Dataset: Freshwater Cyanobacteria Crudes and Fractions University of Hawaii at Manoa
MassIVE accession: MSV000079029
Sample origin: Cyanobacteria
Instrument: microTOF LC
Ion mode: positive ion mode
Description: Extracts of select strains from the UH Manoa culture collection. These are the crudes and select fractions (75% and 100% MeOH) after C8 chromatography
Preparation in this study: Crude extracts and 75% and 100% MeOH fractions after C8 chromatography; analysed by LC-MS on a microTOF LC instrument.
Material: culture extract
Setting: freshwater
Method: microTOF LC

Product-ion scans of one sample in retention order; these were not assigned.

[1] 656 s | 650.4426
# m/z  rel. int.
177.088  53
240.252  38
253.147  31
311.260  51
327.239  49
333.216  51
342.389  31
358.378  47
370.252  36
396.230  69
398.212  49
437.208  29
438.209  29
447.370  53
477.232  36
490.397  31
541.420  69
542.414  29
543.424  31
563.262  38
589.476  47
594.346  36
601.453  42
603.378  33
634.539  33
646.639  29
647.468  62
648.420  100

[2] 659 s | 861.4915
# m/z  rel. int.
198.977  19
200.988  14
323.215  19
434.228  22
441.310  14
477.144  13
482.230  13
503.328  18
505.303  14
552.377  17
562.340  14
582.593  13
582.840  18
700.614  18
739.578  14
793.500  100
794.523  36
815.071  21
821.819  28
826.883  20
842.339  16
844.746  20
850.723  14
857.660  21
857.896  19
858.045  23
858.776  15
859.588  25

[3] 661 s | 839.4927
# m/z  rel. int.
323.032  9
337.207  11
357.244  12
365.326  10
395.292  8
439.277  10
469.286  8
478.346  8
503.242  11
523.242  11
553.471  10
583.251  17
584.260  26
601.406  11
704.026  18
707.176  15
758.454  9
758.629  9
792.661  15
797.622  9
823.885  11
829.383  12
835.735  9
836.374  13
836.612  17
837.525  22
837.772  15
839.505  100

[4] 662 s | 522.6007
# m/z  rel. int.
273.163  6
283.264  9
298.340  17
405.303  8
413.264  12
414.272  13
417.287  10
425.281  14
455.279  10
460.202  7
460.818  5
488.479  8
503.542  5
515.543  4
519.342  14
519.531  16
520.272  6
520.416  14
522.601  100

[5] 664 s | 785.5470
# m/z  rel. int.
192.964  16
216.993  16
217.115  18
274.228  19
313.299  20
367.217  17
396.230  18
437.195  16
452.355  19
484.122  17
505.389  16
580.272  19
595.232  16
611.479  23
613.489  29
615.511  38
723.749  19
728.662  33
741.057  22
769.531  18
778.937  19
781.522  20
781.733  19
782.736  17
783.034  34
783.545  100
783.763  27
785.542  66

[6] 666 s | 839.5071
# m/z  rel. int.
270.987  12
329.052  19
329.202  18
400.212  11
461.338  11
465.303  14
493.324  26
526.265  18
567.445  12
570.700  20
583.251  55
584.283  35
627.030  12
632.565  23
640.446  12
659.443  15
661.474  11
664.445  19
676.478  15
722.412  19
725.482  14
809.312  19
819.828  19
836.553  18
837.056  19
837.504  28
837.730  21
839.517  100

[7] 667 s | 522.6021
# m/z  rel. int.
233.045  5
242.163  7
323.215  11
337.102  3
337.196  12
351.162  7
380.354  11
392.294  8
413.268  13
453.254  4
461.338  7
477.232  10
501.384  6
506.579  5
517.165  5
518.375  14
519.298  11
519.408  14
522.602  100

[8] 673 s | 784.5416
# m/z  rel. int.
150.133  55
194.997  42
223.044  37
296.186  40
321.167  40
336.272  35
337.161  40
375.150  48
415.388  57
427.269  35
479.351  60
539.183  38
562.581  40
613.473  37
614.503  100
650.438  37
653.563  42
667.455  50
754.999  52
762.500  65
780.557  37
780.720  38
781.252  65
781.707  75
781.914  67
782.560  87
782.738  47
784.533  75

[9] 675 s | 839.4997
# m/z  rel. int.
231.219  9
233.824  14
271.701  7
301.227  6
329.092  8
335.022  7
345.131  6
418.199  7
456.286  8
565.246  11
583.260  42
584.277  12
614.404  9
653.529  6
654.561  7
660.950  10
663.476  7
733.402  7
777.474  8
821.289  7
823.538  7
835.766  9
836.896  8
837.056  6
837.487  13
837.710  10
837.979  8
839.502  100

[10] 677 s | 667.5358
# m/z  rel. int.
163.094  14
277.192  7
282.171  11
338.156  12
341.211  16
374.385  7
381.312  8
386.132  20
387.059  9
389.018  20
409.292  12
422.263  11
436.382  17
458.372  11
465.111  8
469.313  15
499.388  18
559.426  12
560.512  18
564.518  12
618.377  16
619.407  10
652.472  19
663.509  22
664.455  100
664.889  12
665.460  54
665.760  19

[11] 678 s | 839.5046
# m/z  rel. int.
212.983  6
217.105  6
270.976  7
299.183  8
478.249  6
503.413  5
583.253  50
584.269  17
602.298  6
625.578  6
635.374  6
653.579  6
686.429  6
700.631  7
709.466  7
721.145  6
733.454  6
738.850  7
768.511  5
774.460  6
775.774  7
791.495  6
829.971  8
830.577  6
835.941  5
836.135  11
837.782  8
839.503  100

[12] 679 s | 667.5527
# m/z  rel. int.
209.112  18
284.284  10
311.283  10
343.995  16
347.231  10
363.269  8
378.925  13
379.186  18
393.216  7
438.235  18
469.368  8
490.270  16
494.103  7
557.407  10
560.421  17
565.519  12
569.452  7
580.365  8
582.455  11
595.154  7
604.380  9
663.350  9
664.460  22
664.642  14
665.004  12
665.135  10
665.462  17
667.560  100

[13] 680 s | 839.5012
# m/z  rel. int.
200.149  4
223.034  5
270.984  5
289.000  7
301.210  7
329.032  6
477.287  5
566.428  5
574.360  5
583.257  34
584.258  22
601.235  5
615.637  5
644.048  7
650.454  5
653.579  4
664.511  4
701.492  5
711.658  5
727.516  7
744.474  4
791.154  6
793.792  4
836.047  7
837.020  4
837.505  7
837.740  8
839.497  100

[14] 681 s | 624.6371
# m/z  rel. int.
159.129  14
225.995  11
229.922  14
297.119  11
311.303  32
319.091  14
329.966  13
340.361  12
341.093  19
341.358  14
344.977  10
345.238  12
356.245  16
373.966  12
415.986  15
418.317  16
457.008  11
457.976  11
539.995  20
556.354  11
561.765  22
575.323  14
604.474  14
621.476  21
622.029  100
622.435  11
623.048  34
624.629  84

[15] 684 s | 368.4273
# m/z  rel. int.
206.163  55
267.170  100
285.909  62
287.150  69
341.729  38

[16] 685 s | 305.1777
# m/z  rel. int.
193.877  9
212.241  13
261.182  16
303.293  12
305.177  100

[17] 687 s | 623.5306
# m/z  rel. int.
270.913  15
288.015  15
309.934  17
311.969  19
340.387  18
351.962  21
354.142  15
374.990  15
393.962  17
415.970  14
416.949  14
439.241  17
456.014  17
490.285  16
514.429  15
517.237  15
520.345  17
540.022  18
556.298  23
558.020  20
561.418  25
579.398  18
589.476  15
619.376  15
620.432  31
621.432  15
621.551  30
623.529  100

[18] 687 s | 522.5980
# m/z  rel. int.
243.116  79
267.014  82
270.326  68
281.015  61
297.823  46
298.351  57
337.125  54
359.307  93
413.286  86
415.025  25
415.253  75
438.342  79
456.095  32
457.280  75
458.385  100
461.297  75
467.285  96
497.012  96
517.803  46
519.388  93
519.967  36
520.332  79
520.534  86

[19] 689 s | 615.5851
# m/z  rel. int.
239.966  13
272.205  5
283.146  7
283.275  10
304.994  11
309.295  10
311.294  9
315.163  8
323.181  9
337.254  8
441.307  18
513.374  11
562.370  7
563.171  4
570.045  5
596.508  6
597.333  9
601.469  11
612.241  5
612.383  12
612.525  8
613.420  9
613.589  6
613.851  7
615.581  100

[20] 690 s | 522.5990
# m/z  rel. int.
235.171  7
237.140  11
263.143  8
265.184  5
270.316  6
271.333  8
274.714  6
298.362  6
302.960  5
309.172  7
314.779  4
333.007  8
333.926  3
337.231  5
371.222  5
393.988  4
394.861  3
405.817  5
413.218  8
424.178  8
437.462  5
441.806  8
455.279  8
457.308  3
459.409  9
507.125  4
519.370  8
522.601  100

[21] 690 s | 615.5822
# m/z  rel. int.
175.111  13
223.101  9
283.275  11
284.273  6
306.175  7
314.281  15
316.160  9
336.248  11
408.248  13
419.282  13
434.347  11
441.301  12
447.303  9
487.283  14
514.356  9
517.382  11
529.458  5
569.497  5
571.418  8
582.009  10
594.563  11
598.456  9
599.516  7
612.376  9
613.062  9
613.383  16
613.502  8
615.586  100

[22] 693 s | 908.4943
# m/z  rel. int.
270.993  9
298.990  10
467.272  11
497.254  11
515.311  11
583.254  11
608.997  10
615.495  15
711.454  11
724.006  10
790.526  13
805.074  13
809.530  9
819.317  11
827.494  10
839.492  100
840.512  44
841.531  15
851.932  9
854.222  10
872.766  15
874.650  18
885.771  18
886.663  10
887.574  9
890.082  13
903.752  9
905.630  9

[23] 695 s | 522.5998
# m/z  rel. int.
236.150  16
263.267  6
265.090  6
270.326  10
275.211  11
289.141  11
298.334  7
301.143  12
307.001  8
315.152  4
349.289  9
377.178  12
413.286  7
415.226  7
441.363  6
455.292  7
461.338  7
473.438  8
502.427  7
518.398  3
519.377  10
520.365  7
520.577  4
520.897  3
522.602  100

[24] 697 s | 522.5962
# m/z  rel. int.
150.125  70
161.130  20
205.057  24
231.103  32
246.918  18
253.147  36
281.935  16
283.124  58
319.182  24
355.175  34
384.305  40
415.271  32
417.196  26
427.282  36
429.961  42
436.063  18
437.262  34
439.023  28
442.717  16
448.058  60
461.324  44
475.006  18
475.326  18
502.370  48
518.717  18
519.371  46
520.374  100

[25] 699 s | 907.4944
# m/z  rel. int.
241.212  12
288.989  16
365.289  18
486.214  12
537.423  17
578.738  12
583.253  41
584.264  13
598.237  12
599.719  16
600.384  11
609.217  12
629.251  12
746.789  14
764.540  12
770.899  12
772.918  13
831.533  17
839.501  100
839.807  15
840.495  36
841.509  19
884.690  14
888.714  12
903.534  17
904.461  17
904.978  17
905.558  14

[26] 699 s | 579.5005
# m/z  rel. int.
167.198  6
217.163  14
282.278  9
296.307  6
303.127  12
312.329  9
313.299  11
313.750  7
314.349  12
315.163  10
323.272  12
333.216  15
381.225  8
413.234  18
431.231  13
442.301  6
453.349  8
461.256  12
475.034  19
515.412  7
575.369  8
575.996  6
576.408  25
576.792  6
577.114  9
577.404  10
577.571  7
579.506  100

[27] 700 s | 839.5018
# m/z  rel. int.
270.985  2
301.213  4
329.032  8
335.220  3
416.168  3
446.319  4
481.321  3
503.242  3
562.219  3
583.261  28
584.253  9
585.249  3
662.918  2
687.348  2
698.456  3
726.633  3
737.412  4
756.471  3
758.506  2
779.551  3
796.470  4
816.054  3
823.080  2
827.145  3
829.182  3
836.801  3
837.591  5
839.499  100

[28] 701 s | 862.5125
# m/z  rel. int.
198.980  39
258.029  13
320.231  10
445.256  10
492.206  13
496.316  11
511.232  11
555.378  13
571.416  11
589.801  12
591.490  13
598.409  19
631.395  12
648.553  10
660.442  12
667.455  13
758.471  10
777.532  13
791.495  12
793.510  100
794.491  48
795.532  22
816.546  11
850.202  14
859.166  19
859.297  15
859.714  16
860.362  11

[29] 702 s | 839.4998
# m/z  rel. int.
243.086  3
270.989  5
301.256  3
315.107  2
329.038  3
331.043  3
468.830  3
502.827  3
583.256  29
584.269  15
585.326  2
655.520  3
666.731  3
676.146  3
708.719  3
709.500  3
732.590  5
773.272  3
793.702  2
796.002  3
804.622  2
811.672  4
816.765  3
824.324  4
835.582  3
837.481  3
837.732  4
839.498  100

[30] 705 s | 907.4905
# m/z  rel. int.
301.287  10
335.197  10
441.256  8
462.228  8
479.281  8
493.197  9
553.261  12
583.258  24
585.250  8
592.265  10
600.235  8
636.403  12
667.373  8
729.488  10
774.939  12
781.840  11
801.263  12
837.471  13
839.507  100
840.503  41
841.513  33
842.524  9
872.088  17
880.807  10
880.977  10
903.847  10
905.586  21
905.799  16

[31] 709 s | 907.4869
# m/z  rel. int.
299.177  9
301.221  8
329.040  8
350.207  7
368.402  7
441.337  9
480.244  11
503.270  9
538.256  9
551.493  7
559.245  8
565.246  7
567.354  9
582.243  9
583.251  38
586.755  7
649.901  7
655.513  7
772.156  12
801.551  7
835.508  8
839.498  100
840.492  36
841.508  16
842.527  13
885.676  7
905.170  11
905.349  12

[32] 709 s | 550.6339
# m/z  rel. int.
137.014  91
237.013  9
263.215  27
272.984  18
296.296  33
298.351  29
303.882  15
309.295  22
337.149  16
375.298  16
383.169  22
420.314  31
439.263  28
441.302  64
442.326  32
458.385  25
464.286  24
465.248  41
486.804  16
546.401  29
547.381  16
547.578  21
547.862  19
548.324  26
548.587  55
548.922  11
550.635  100

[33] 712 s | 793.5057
# m/z  rel. int.
185.997  3
198.978  42
216.985  7
301.210  9
327.229  12
375.212  4
437.207  5
458.399  5
463.224  6
489.264  6
490.265  6
493.225  6
494.755  4
511.247  5
513.273  4
537.271  8
543.350  4
559.863  5
654.933  4
720.470  4
757.541  4
773.556  4
784.801  5
789.563  5
789.899  4
791.545  6
791.925  16
793.506  100

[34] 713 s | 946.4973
# m/z  rel. int.
234.946  19
249.116  16
280.983  16
289.000  16
355.199  16
482.818  15
556.415  15
583.267  34
584.270  20
585.243  23
700.934  22
836.135  15
838.754  15
839.500  100
840.505  32
862.495  15
867.294  17
881.488  20
897.572  19
904.422  18
917.158  16
921.661  15
930.605  17
933.621  15
942.886  27
944.032  25
944.366  20
946.492  23

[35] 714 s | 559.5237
# m/z  rel. int.
279.159  10
311.193  8
331.102  5
385.168  9
411.823  8
413.260  10
449.098  4
457.313  12
479.365  7
489.128  7
492.998  5
503.370  3
504.386  5
510.331  9
515.354  8
555.423  9
556.354  4
556.505  3
557.257  13
557.450  18
559.524  100

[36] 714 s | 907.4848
# m/z  rel. int.
270.987  14
329.075  10
529.458  9
583.253  19
584.269  13
625.282  9
627.972  20
665.464  10
742.337  9
759.560  13
789.899  10
791.513  12
793.002  10
797.280  11
813.871  10
839.504  100
840.498  55
841.529  22
842.497  17
848.252  11
867.614  13
887.384  10
893.604  13
894.576  10
902.066  17
903.613  11
905.535  15
905.665  14

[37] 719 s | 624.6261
# m/z  rel. int.
150.954  13
182.984  13
217.115  11
227.926  15
228.908  11
229.932  11
230.967  9
248.001  9
268.986  9
306.945  9
311.308  13
313.310  9
340.362  10
342.271  12
345.072  13
358.366  14
373.991  12
375.212  9
393.991  10
457.976  12
477.942  10
495.024  11
539.997  10
593.460  11
622.036  100
622.521  11
623.045  21
624.628  25

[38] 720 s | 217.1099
# m/z  rel. int.
199.122  8
203.827  21
217.108  100

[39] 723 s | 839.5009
# m/z  rel. int.
235.152  2
263.246  2
270.993  10
279.116  2
286.988  2
301.219  9
323.052  2
329.025  8
347.033  2
421.334  2
434.746  2
583.260  42
584.260  15
585.249  3
625.132  2
626.280  2
653.558  2
655.541  2
753.494  2
777.530  2
796.992  2
817.858  2
836.042  2
836.584  4
837.469  3
837.626  4
837.745  2
839.502  100

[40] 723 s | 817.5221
# m/z  rel. int.
184.079  8
230.992  8
265.246  7
313.270  6
353.271  15
354.269  11
463.223  6
515.210  6
522.222  7
537.270  8
538.251  7
566.246  7
571.263  7
579.277  26
580.284  12
589.465  6
591.508  100
592.503  54
593.505  15
650.436  21
652.432  9
664.471  12
666.448  6
803.935  7
813.488  12
814.599  9
815.620  14
817.523  53

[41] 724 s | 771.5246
# m/z  rel. int.
118.128  4
195.007  46
196.008  5
224.054  5
265.251  6
279.234  4
313.355  4
339.286  5
373.744  4
441.251  4
489.259  6
533.290  6
534.284  4
576.486  5
577.526  70
578.527  31
579.525  10
599.509  31
600.509  5
617.512  12
650.449  7
666.270  5
670.506  4
712.628  4
743.118  5
769.517  5
769.930  5
771.522  100

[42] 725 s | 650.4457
# m/z  rel. int.
243.942  2
283.876  2
332.890  2
347.789  2
358.836  2
379.174  1
396.219  7
397.119  2
397.228  2
420.217  3
421.216  2
431.244  2
438.230  4
439.226  2
440.239  2
442.784  2
455.306  2
458.836  2
483.281  2
494.798  2
533.735  4
536.079  2
606.466  2
636.612  4
646.882  3
647.433  2
648.432  4
650.445  100

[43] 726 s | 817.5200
# m/z  rel. int.
184.074  44
185.077  5
249.026  5
316.285  5
353.268  16
369.345  5
385.218  6
392.319  8
409.085  5
438.222  5
481.316  9
579.290  16
580.291  6
581.271  5
591.501  100
592.506  50
593.503  16
602.955  6
603.754  6
622.441  5
633.502  6
651.484  7
696.318  5
798.624  14
801.461  6
814.607  15
815.637  9
817.521  46

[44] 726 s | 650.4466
# m/z  rel. int.
185.077  6
222.911  4
226.945  4
240.957  4
270.200  4
282.921  6
305.863  4
312.900  7
322.860  4
323.135  4
376.893  6
381.113  5
388.804  5
396.222  5
438.232  7
467.354  4
471.872  4
504.830  4
530.808  4
582.686  6
589.631  5
601.688  7
607.079  5
621.678  6
647.453  4
648.490  5
648.774  4
650.448  100

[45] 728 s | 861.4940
# m/z  rel. int.
198.977  23
216.993  7
245.198  9
265.018  7
319.239  10
357.112  7
393.200  8
394.253  12
399.154  7
533.411  7
577.481  8
604.271  7
615.495  8
621.774  7
631.494  13
632.498  13
633.498  10
661.212  7
710.502  10
712.543  9
763.501  9
793.504  100
794.509  48
795.508  29
796.496  8
811.381  8
841.513  10
857.481  9

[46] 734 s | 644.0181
# m/z  rel. int.
214.920  24
228.944  24
232.928  27
401.463  19
443.106  26
453.417  33
459.314  19
466.101  22
476.737  21
479.248  23
488.753  23
495.081  19
517.658  20
519.240  19
525.490  22
527.772  22
531.461  22
532.028  22
532.234  20
537.231  23
548.758  22
551.493  20
558.778  22
560.346  19
565.382  22
576.440  22
586.709  22
644.015  100

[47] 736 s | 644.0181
# m/z  rel. int.
447.249  11
463.202  11
474.673  11
479.742  11
482.048  11
485.722  11
489.267  14
490.365  11
502.767  11
507.685  11
516.745  17
523.742  12
526.411  11
534.633  12
536.300  13
537.039  11
543.023  11
546.699  11
552.257  11
556.535  14
557.829  14
562.582  11
570.289  11
573.337  11
575.186  11
576.960  14
603.738  13
644.021  100

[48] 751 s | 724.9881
# m/z  rel. int.
464.273  14
511.065  10
522.062  10
541.005  10
559.215  11
562.020  15
582.022  29
602.031  20
615.417  11
619.963  10
623.969  12
630.739  10
632.710  10
633.207  10
637.936  15
654.753  11
663.953  12
681.961  29
683.957  30
685.967  13
701.968  100
702.968  32
703.972  44
704.954  13
711.961  81
712.962  14
713.962  26
724.990  13

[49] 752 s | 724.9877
# m/z  rel. int.
391.924  8
457.839  10
513.937  8
522.193  10
530.818  8
555.918  8
558.793  8
562.020  16
564.291  10
582.021  36
592.188  8
602.056  7
629.971  9
635.085  8
637.948  19
645.958  9
651.707  9
663.954  18
679.200  7
681.952  15
683.964  30
685.961  15
701.972  100
702.973  18
703.966  31
711.960  45
712.971  14
713.961  20

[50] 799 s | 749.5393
# m/z  rel. int.
239.238  4
265.252  4
313.285  12
339.299  9
340.305  4
479.825  4
487.367  3
575.512  7
576.511  3
577.523  100
578.530  43
579.532  12
735.803  3

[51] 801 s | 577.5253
# m/z  rel. int.
170.112  6
239.248  19
247.118  5
265.265  4
266.257  9
267.274  5
291.281  5
311.226  8
322.288  5
334.260  5
352.255  8
352.968  5
356.245  5
389.207  5
393.229  5
400.250  6
411.125  6
446.225  8
458.808  11
461.187  6
473.257  8
476.327  7
486.298  8
498.804  8
575.350  6
575.405  10
575.471  9
577.524  100
